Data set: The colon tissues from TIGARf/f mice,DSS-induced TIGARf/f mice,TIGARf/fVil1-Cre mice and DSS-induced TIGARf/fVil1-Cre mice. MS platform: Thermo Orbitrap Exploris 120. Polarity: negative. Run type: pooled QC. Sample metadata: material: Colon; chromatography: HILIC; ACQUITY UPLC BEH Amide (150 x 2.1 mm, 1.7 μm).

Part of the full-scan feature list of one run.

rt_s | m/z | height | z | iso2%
106 | 229.9299 | 2.3e5 | - | -
106 | 228.0780 | 2.0e5 | - | -
107 | 675.1331 | 2.5e5 | - | -
107 | 271.2279 | 6.4e5 | 1 | -
107 | 351.2171 | 3.0e5 | - | -
107 | 417.3217 | 1.9e5 | - | -
107 | 216.0513 | 1.5e5 | - | -
108 | 121.9441 | 1.9e5 | - | -
108 | 305.0780 | 6.9e5 | 1 | -
108 | 455.3163 | 2.6e5 | 1 | -
108 | 561.3127 | 1.5e5 | - | -
109 | 209.1547 | 9.6e5 | - | -
109 | 253.1445 | 8.3e5 | 1 | -
109 | 335.1478 | 2.3e5 | - | -
109 | 297.1346 | 2.1e5 | - | -
109 | 86.0247 | 1.0e6 | - | -
110 | 414.2128 | 3.0e5 | 1 | -
110 | 210.1580 | 1.6e5 | - | -
110 | 263.0231 | 1.7e5 | - | -
111 | 177.0921 | 6.4e5 | 1 | -
111 | 85.0043 | 1.2e6 | - | -
111 | 184.9277 | 1.8e5 | - | -
111 | 201.9430 | 8.9e5 | - | -
111 | 348.2750 | 3.2e5 | 1 | -
111 | 125.0357 | 7.2e5 | 1 | -
112 | 119.9470 | 4.5e5 | - | -
112 | 259.0953 | 1.8e5 | - | -
113 | 189.0669 | 1.7e5 | - | -
113 | 233.0932 | 4.8e5 | 1 | -
113 | 270.2074 | 2.6e5 | - | -
113 | 86.0247 | 1.1e6 | - | -
113 | 171.1027 | 1.1e6 | 1 | -
113 | 160.0615 | 4.5e5 | - | -
113 | 85.0043 | 1.2e6 | - | -
114 | 119.9471 | 4.8e5 | - | -
114 | 605.3390 | 2.0e5 | - | -
114 | 85.0043 | 1.0e6 | - | -
115 | 210.9311 | 1.5e5 | - | -
115 | 271.9404 | 3.6e5 | - | -
115 | 398.9814 | 1.8e5 | - | -
116 | 457.3322 | 1.8e5 | 1 | -
116 | 99.0087 | 3.4e5 | - | -
117 | 167.9794 | 8.9e5 | - | -
117 | 119.9760 | 7.2e5 | - | -
117 | 161.0455 | 1.5e5 | - | -
118 | 147.0299 | 1.1e6 | 1 | -
118 | 99.0087 | 4.6e5 | - | -
118 | 112.9856 | 8.8e5 | - | -
118 | 183.0066 | 4.6e5 | - | -
118 | 213.1496 | 3.0e5 | - | -
118 | 83.0251 | 2.0e5 | - | -
118 | 185.0036 | 1.6e5 | - | -
118 | 263.9684 | 4.1e5 | - | -
118 | 262.9706 | 3.3e5 | - | -
118 | 190.0356 | 1.6e5 | - | -
118 | 649.3650 | 1.5e5 | - | -
118 | 85.0043 | 1.1e6 | - | -
119 | 71.0138 | 4.0e5 | - | -
119 | 149.9867 | 1.1e6 | - | -
119 | 85.0043 | 1.0e6 | - | -
119 | 122.9758 | 4.9e5 | - | -
120 | 101.0244 | 9.9e5 | - | -
121 | 121.9719 | 1.1e6 | - | -
121 | 83.0138 | 3.9e5 | - | -
121 | 101.0244 | 1.1e6 | 1 | -
121 | 71.0139 | 7.6e5 | - | -
121 | 245.0568 | 3.1e5 | - | -
122 | 316.9789 | 2.6e5 | - | -
123 | 239.1653 | 1.8e5 | - | -
123 | 85.0043 | 1.1e6 | - | -
124 | 215.1652 | 2.2e5 | - | -
124 | 389.2692 | 2.2e5 | - | -
125 | 221.0819 | 5.1e5 | - | -
125 | 201.9791 | 3.1e5 | - | -
126 | 159.0644 | 2.0e5 | - | -
126 | 75.0087 | 6.5e5 | - | -
126 | 268.9645 | 2.4e5 | - | -
126 | 119.9686 | 1.7e5 | - | -
126 | 284.9526 | 1.6e5 | - | -
126 | 155.0615 | 1.4e5 | - | -
126 | 112.9856 | 8.5e5 | - | -
126 | 262.9707 | 5.1e5 | - | -
126 | 298.0237 | 1.8e5 | - | -
126 | 243.9158 | 1.5e5 | - | -
127 | 101.0244 | 1.0e6 | - | -
127 | 89.0244 | 7.6e5 | - | -
127 | 263.9684 | 7.2e5 | - | -
127 | 149.0608 | 5.5e5 | 1 | -
127 | 246.9532 | 2.0e5 | - | -
127 | 161.0356 | 1.8e5 | - | -
127 | 264.9658 | 1.7e5 | - | -
127 | 85.0043 | 1.2e6 | - | -
127 | 183.0066 | 8.1e5 | - | -
127 | 71.0139 | 5.3e5 | - | -
127 | 119.9704 | 4.6e5 | - | -
127 | 83.0138 | 3.9e5 | - | -
127 | 231.0639 | 1.7e5 | - | -
127 | 111.0088 | 9.1e5 | - | -
127 | 75.0088 | 8.0e5 | - | -
127 | 85.0295 | 6.6e5 | - | -
127 | 185.0036 | 2.7e5 | - | -
127 | 117.0193 | 2.7e5 | - | -
127 | 229.0204 | 1.6e5 | - | -
128 | 119.0350 | 3.2e5 | - | -
128 | 339.0875 | 1.6e5 | - | -
128 | 356.1028 | 5.2e5 | 1 | -
129 | 144.0455 | 7.6e5 | - | -
129 | 119.9705 | 6.0e5 | - | -
129 | 189.0669 | 2.1e5 | - | -
129 | 200.9451 | 1.8e5 | - | -
129 | 129.0557 | 5.0e5 | - | -
130 | 120.9731 | 3.0e5 | - | -
130 | 432.8962 | 1.6e5 | - | -
130 | 111.0141 | 2.0e5 | - | -
130 | 279.0293 | 7.0e5 | - | -
130 | 120.9755 | 6.4e5 | - | -
130 | 199.9874 | 2.9e5 | - | -
130 | 277.9653 | 2.8e5 | - | -
130 | 289.9313 | 1.7e5 | - | -
131 | 85.0043 | 1.2e6 | - | -
131 | 301.8871 | 3.1e5 | - | -
131 | 203.0872 | 2.8e5 | - | -
131 | 152.9114 | 2.3e5 | - | -
131 | 81.9532 | 1.8e5 | - | -
131 | 177.9347 | 1.7e5 | - | -
131 | 171.8853 | 7.3e5 | - | -
131 | 390.9665 | 1.6e5 | - | -
131 | 374.9084 | 1.5e5 | - | -
131 | 262.9414 | 1.1e6 | - | -
131 | 112.0171 | 4.1e5 | - | -
131 | 249.8919 | 3.8e5 | - | -
131 | 173.8823 | 2.5e5 | - | -
131 | 339.9854 | 1.9e5 | - | -
131 | 189.8614 | 1.6e5 | - | -
132 | 195.9976 | 9.1e5 | - | -
132 | 253.9853 | 8.1e5 | - | -
132 | 309.9616 | 4.6e5 | - | -
132 | 253.0316 | 3.1e5 | - | -
132 | 294.9726 | 2.0e5 | - | -
132 | 361.9671 | 1.8e5 | - | -
132 | 240.9021 | 1.6e5 | - | -
132 | 197.9064 | 4.6e5 | - | -
132 | 89.9655 | 4.1e5 | - | -
132 | 266.9156 | 3.2e5 | - | -
132 | 168.9787 | 2.8e5 | - | -
132 | 288.9769 | 2.8e5 | - | -
132 | 224.8711 | 2.5e5 | - | -
132 | 283.9143 | 2.4e5 | - | -
132 | 287.9797 | 5.6e5 | - | -
132 | 308.9639 | 3.7e5 | - | -
132 | 292.9758 | 2.7e5 | - | -
132 | 289.9565 | 2.3e5 | - | -
132 | 275.9604 | 2.1e5 | - | -
132 | 199.9018 | 2.0e5 | - | -
132 | 290.9543 | 1.7e5 | - | -
132 | 280.9400 | 1.7e5 | - | -
132 | 286.9819 | 7.0e5 | - | -
132 | 300.9489 | 2.0e5 | - | -
132 | 176.0077 | 1.7e5 | - | -
132 | 338.9875 | 1.7e5 | - | -
133 | 129.0557 | 6.5e5 | - | -
133 | 226.9609 | 5.6e5 | - | -
133 | 227.9585 | 3.5e5 | - | -
133 | 112.0171 | 3.3e5 | - | -
133 | 261.0031 | 2.0e5 | - | -
133 | 228.9559 | 2.0e5 | - | -
133 | 292.9311 | 1.7e5 | - | -
133 | 245.9688 | 1.6e5 | - | -
133 | 119.9707 | 4.5e5 | - | -
133 | 157.0870 | 1.8e5 | - | -
133 | 270.9644 | 3.0e5 | - | -
133 | 112.0172 | 3.6e5 | - | -
133 | 351.0116 | 2.3e5 | - | -
133 | 213.1496 | 2.2e5 | - | -
135 | 85.0043 | 1.2e6 | - | -
135 | 149.0608 | 7.6e5 | 1 | -
136 | 231.0640 | 2.7e5 | - | -
136 | 356.1028 | 5.2e5 | 1 | -
136 | 210.9311 | 1.9e5 | - | -
136 | 332.0591 | 1.7e5 | - | -
137 | 112.9856 | 8.2e5 | - | -
137 | 119.9471 | 4.4e5 | - | -
137 | 247.0724 | 1.7e5 | - | -
138 | 129.0558 | 7.8e5 | - | -
139 | 304.0940 | 8.1e5 | - | -
139 | 100.0040 | 4.2e5 | - | -
139 | 85.0043 | 1.2e6 | - | -
139 | 157.9532 | 2.6e5 | - | -
139 | 747.5181 | 1.7e5 | 1 | -
139 | 891.5952 | 1.7e5 | - | -
140 | 455.3162 | 2.2e5 | - | -
141 | 890.5904 | 3.3e5 | - | -
141 | 199.0612 | 1.6e5 | - | -
141 | 264.1581 | 1.8e5 | - | -
141 | 221.0819 | 3.7e5 | - | -
141 | 888.5760 | 3.7e5 | 1 | -
141 | 298.0239 | 2.4e5 | - | -
141 | 184.9815 | 1.9e5 | - | -
142 | 315.1967 | 3.8e5 | - | -
142 | 593.1300 | 7.5e5 | 1 | 10
